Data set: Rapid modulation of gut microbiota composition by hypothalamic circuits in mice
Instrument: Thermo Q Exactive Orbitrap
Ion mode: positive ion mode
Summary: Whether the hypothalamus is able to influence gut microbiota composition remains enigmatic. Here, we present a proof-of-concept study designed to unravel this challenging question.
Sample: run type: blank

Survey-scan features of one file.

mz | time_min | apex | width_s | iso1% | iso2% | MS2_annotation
208.1331 | 1.03 | 5.5e5 | 17 | - | - |
476.3060 | 1.03 | 5.1e5 | 13 | 23 | - |
242.1383 | 1.03 | 4.8e5 | 13 | - | - |
170.1174 | 1.09 | 1.0e6 | 20 | - | - | C9H16NO2+
151.0964 | 1.09 | 8.0e5 | 20 | - | - |
108.0681 | 1.09 | 6.3e5 | 33 | - | - |
152.1069 | 1.14 | 1.6e8 | 10 | 10 | - |
124.1120 | 1.14 | 6.1e6 | 10 | - | - | C8H14N+
192.1381 | 1.14 | 1.8e6 | 13 | 12 | - | C12H18NO+
64.0160 | 1.14 | 8.5e5 | 23 | - | - |
105.0424 | 1.14 | 7.0e5 | 27 | - | - |
202.1224 | 1.14 | 6.7e5 | 13 | - | - |
168.1229 | 1.14 | 6.5e5 | 20 | - | - |
136.1120 | 1.14 | 4.7e5 | 20 | - | - | C9H14N+
74.0964 | 1.20 | 2.0e6 | 13 | - | - |
176.1068 | 1.20 | 1.3e6 | 13 | - | - | C11H14NO+
116.0705 | 1.20 | 1.3e6 | 30 | - | - | C5H10NO2+
130.0862 | 1.25 | 3.2e6 | 30 | - | - | C6H12NO2+
244.1904 | 1.25 | 2.9e6 | 10 | 14 | - | C13H26NO3+
182.1175 | 1.25 | 1.3e6 | 13 | 11 | - | C10H16NO2+
88.0392 | 1.25 | 1.3e6 | 52 | - | - | C3H6NO2+
226.1799 | 1.25 | 9.6e5 | 13 | - | - |
86.0599 | 1.25 | 8.7e5 | 133 | 4 | - | C4H8NO+
130.0611 | 1.25 | 7.2e5 | 16 | - | - | C4H8N3O2+
128.1069 | 1.25 | 7.2e5 | 13 | - | - |
88.0756 | 1.25 | 6.2e5 | 72 | - | - |
123.0552 | 1.25 | 4.5e5 | 23 | - | - | C6H7N2O+
114.0913 | 1.31 | 2.1e6 | 13 | 7 | - |
158.0963 | 1.31 | 1.9e6 | 13 | - | - | C11H12N+
196.1331 | 1.31 | 8.7e5 | 13 | - | - | C11H18NO2+
228.1592 | 1.31 | 5.2e5 | 13 | - | - | C12H22NO3+
81.0448 | 1.36 | 1.5e7 | 23 | - | - | C4H5N2+
144.9821 | 1.42 | 8.2e6 | 40 | - | - |
217.1045 | 1.42 | 8.3e5 | 13 | - | - |
173.0784 | 1.42 | 6.2e5 | 13 | - | - |
83.0603 | 1.47 | 5.3e7 | 23 | - | - |
256.1752 | 1.47 | 3.2e6 | 13 | 9 | - | C10H22O6 [M+NH4]+
140.1070 | 1.47 | 3.2e6 | 10 | 8 | - | C8H14NO+
239.1487 | 1.47 | 2.1e6 | 13 | - | - |
123.0552 | 1.52 | 6.2e6 | 13 | 6 | - |
